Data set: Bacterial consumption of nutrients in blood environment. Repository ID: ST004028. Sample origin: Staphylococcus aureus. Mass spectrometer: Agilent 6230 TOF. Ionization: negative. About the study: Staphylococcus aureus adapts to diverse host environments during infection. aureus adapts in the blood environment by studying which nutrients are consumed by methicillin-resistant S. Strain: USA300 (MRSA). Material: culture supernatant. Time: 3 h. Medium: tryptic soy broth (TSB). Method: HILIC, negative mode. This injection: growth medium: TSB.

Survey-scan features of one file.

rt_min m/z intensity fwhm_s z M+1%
4.98 134.865 2.4e5 6 - -
4.98 489.267 2.3e5 5 1 31
4.98 132.866 2.3e5 6 - -
4.98 516.338 2.2e5 5 1 27
4.98 431.282 1.2e5 5 1 19
4.98 315.113 1.1e5 8 - -
4.98 136.863 9.3e4 5 - -
4.98 417.268 8.7e4 6 - -
4.98 749.374 7.5e4 4 1 44
4.98 410.187 7.0e4 10 1 29
4.98 603.265 5.8e4 6 - -
4.98 345.181 5.7e4 21 - -
4.98 776.453 5.4e4 6 1 45
5.00 370.151 6.3e4 8 - -
5.02 328.044 2.2e5 6 - -
5.02 372.212 1.3e5 9 - -
5.02 615.230 8.2e4 5 - -
5.03 281.090 4.6e5 8 1 13
5.03 223.084 2.9e5 8 1 10
5.03 633.325 2.8e5 18 1 38
5.03 326.206 1.6e5 9 1 19
5.03 352.165 1.5e5 17 1 19
5.03 263.114 1.4e5 6 - -
5.03 277.086 1.3e5 18 - -
5.03 532.298 1.2e5 18 1 29
5.03 359.106 1.2e5 21 - -
5.03 301.101 1.1e5 17 - -
5.03 380.185 1.0e5 7 - -
5.03 574.167 9.1e4 6 1 25
5.03 354.147 7.2e4 8 - -
5.03 588.184 7.1e4 7 1 33
5.03 257.062 5.8e4 5 - -
5.03 474.286 5.6e4 18 - -
5.05 245.113 1.7e6 20 1 13
5.05 366.179 4.6e5 10 1 18
5.05 328.115 3.4e5 13 - -
5.05 358.195 3.2e5 19 1 19
5.05 187.107 2.6e5 10 1 11
5.05 362.182 2.2e5 8 1 25
5.05 292.141 1.6e5 14 - -
5.05 293.116 1.6e5 8 - -
5.05 279.098 1.3e5 5 - -
5.05 330.114 1.2e5 11 - -
5.05 219.079 9.4e4 9 - -
5.05 420.130 9.0e4 7 - -
5.05 749.353 7.9e4 6 1 45
5.05 406.135 7.7e4 12 - -
5.05 251.107 6.8e4 14 1 17
5.05 308.110 5.5e4 14 - -
5.05 384.147 5.5e4 7 - -
5.05 491.239 5.3e4 6 - -
5.07 473.208 3.1e5 18 1 25
5.07 553.232 2.0e5 7 1 33
5.07 393.190 5.9e4 8 - -
5.08 132.029 7.0e5 11 1 5
5.08 330.187 2.4e5 10 - -
5.08 388.171 1.8e5 10 - -
5.08 374.156 1.8e5 11 1 19
5.08 253.095 1.5e5 9 1 12
5.08 590.330 6.1e4 20 - -
5.08 887.468 5.6e4 8 1 57
5.10 146.045 5.4e5 8 1 6
5.10 316.156 1.6e5 6 1 17
5.10 517.214 1.6e5 6 - -
5.10 459.229 1.5e5 9 1 26
5.10 419.216 1.1e5 4 - -
5.10 463.241 9.5e4 19 - -
5.10 518.316 8.2e4 13 - -
5.10 545.282 7.4e4 8 - -
5.10 433.230 7.0e4 7 1 27
5.10 477.251 6.6e4 8 - -
5.10 391.206 6.5e4 16 - -
5.10 170.022 6.0e4 4 - -
5.10 331.113 5.5e4 11 - -
5.10 617.381 5.4e4 20 1 40
5.12 602.283 1.6e5 6 - -
5.12 275.087 1.3e5 6 1 12
5.12 346.158 1.3e5 6 - -
5.12 261.072 9.9e4 4 - -
5.12 756.396 8.9e4 5 1 47
5.12 463.153 7.1e4 3 - -
5.13 247.094 1.2e5 4 - -
5.13 449.255 7.8e4 5 - -
5.13 548.322 6.7e4 6 - -
5.15 435.242 9.6e4 5 - -
5.15 504.300 8.9e4 7 - -
5.17 405.232 8.5e4 7 1 22
5.17 556.312 5.9e4 7 - -
5.18 217.117 6.2e5 8 1 10
5.18 383.229 5.5e5 5 1 23
5.18 560.275 4.4e5 7 1 30
5.18 203.102 1.5e5 4 1 11
5.18 528.283 1.3e5 4 1 33
5.18 318.165 1.3e5 7 1 17
5.18 248.039 1.0e5 8 - -
5.18 288.155 6.8e4 5 - -
5.18 213.123 5.5e4 4 - -
5.20 134.046 2.8e5 3 - -
5.20 180.051 2.0e5 3 - -
5.20 173.092 1.8e5 3 - -
5.20 244.129 1.2e5 5 - -
5.20 258.144 8.5e4 4 - -
5.25 860.846 7.2e4 48 1 16
5.25 928.833 5.9e4 45 1 19
5.26 724.871 1.1e5 62 1 13
5.26 792.858 9.4e4 56 1 16
5.30 248.959 1.1e6 8 1 5
5.30 180.972 9.1e5 9 1 4
5.30 316.947 7.5e5 7 1 6
5.30 384.934 5.1e5 8 1 7
5.30 452.921 3.1e5 8 1 9
5.30 520.909 2.5e5 64 1 9
5.30 656.884 1.5e5 68 1 13
5.30 252.045 7.1e4 5 1 9
5.30 320.032 5.6e4 5 - -
5.31 588.896 1.8e5 63 1 12
5.31 184.058 1.1e5 5 1 9
5.50 549.166 1.2e5 11 1 24
5.65 170.042 6.7e4 11 - -
6.00 189.086 5.9e4 13 1 12
6.10 156.026 1.2e5 21 - -
6.11 224.014 7.8e4 22 - -
6.23 112.039 7.8e4 74 - -
6.23 260.124 6.5e4 23 1 15
6.23 225.060 5.8e4 67 - -
6.31 135.970 1.2e5 75 - -
6.46 144.922 1.8e5 60 1 15
6.50 132.922 1.0e5 84 - -
6.70 723.501 3.7e5 16 1 45
6.70 713.472 3.6e5 15 1 42
6.70 791.488 2.3e5 15 1 45
6.96 175.071 1.4e5 15 1 9
7.08 309.132 9.0e4 7 1 15
7.10 319.161 7.5e5 6 1 15
7.10 387.148 4.5e5 6 1 16
7.10 273.155 9.2e4 7 1 16
7.33 131.045 1.2e5 16 1 7
7.53 711.219 1.2e5 10 1 28
7.53 795.180 7.3e4 10 1 31
7.76 196.945 8.9e4 118 - -
8.00 128.958 3.3e5 102 - -
8.13 966.000 4.8e5 219 1 23
8.30 216.933 6.3e4 65 - -
8.68 174.087 7.3e4 14 1 10
8.75 298.150 1.2e5 31 - -
8.78 949.669 1.1e5 13 1 58
8.78 939.640 1.0e5 13 1 56
8.78 366.138 7.3e4 36 - -
8.78 1017.656 7.1e4 14 1 58
8.81 264.933 8.3e4 98 - -
8.96 119.035 1.7e5 107 - -
9.01 279.108 1.3e5 35 1 18
9.01 242.113 9.0e4 21 1 14
9.01 233.099 5.9e4 37 - -
9.03 180.971 1.5e5 53 1 5
9.05 214.047 1.7e5 10 - -
9.05 112.039 6.9e4 103 - -
9.11 728.343 5.5e4 12 1 43
9.16 403.182 1.5e5 16 1 23
9.21 499.251 5.8e4 11 1 27
9.23 164.037 1.0e5 10 1 9
9.26 543.277 3.1e5 11 1 28
9.31 506.235 1.6e5 10 1 26
9.31 542.212 7.7e4 10 - -
9.36 317.145 7.1e5 9 1 15
9.39 353.122 1.0e5 10 1 18
9.46 295.077 6.2e4 5 - -
9.49 265.093 6.4e5 9 1 14
9.49 339.106 1.9e5 7 1 16
9.49 379.086 1.7e5 7 1 17
9.49 303.129 1.1e5 10 1 14
9.51 586.283 2.6e5 11 1 32
9.51 301.069 2.0e5 7 1 13
9.51 613.265 1.3e5 9 1 32
9.51 503.192 8.7e4 7 1 25
9.51 541.228 5.9e4 8 1 29
9.58 292.105 1.4e5 9 - -
9.58 256.129 1.2e5 9 1 14
9.59 494.228 5.4e4 10 1 27
9.61 559.235 1.0e5 13 1 29
9.63 319.124 2.0e5 11 1 17
9.63 355.101 1.9e5 11 1 15
9.63 557.223 9.3e4 12 1 27
9.71 321.080 1.5e5 22 - -
9.71 549.215 1.3e5 9 1 26
9.73 243.064 9.1e4 18 1 14
9.78 269.080 9.4e5 27 1 15
9.78 237.090 5.6e5 112 1 11
9.83 471.202 3.8e5 28 1 24
9.83 271.077 3.2e5 26 - -
9.83 1077.593 1.0e5 14 1 62
9.83 233.100 8.4e4 25 1 15
9.84 279.108 2.3e5 20 1 15
9.88 347.097 1.9e6 32 1 17
9.88 237.983 1.1e5 122 - -
9.94 296.098 1.4e5 32 - -
10.01 351.091 9.5e4 13 1 17
10.03 414.198 1.8e5 9 1 21
10.08 180.971 9.2e4 64 - -
10.18 628.306 1.4e5 12 1 35
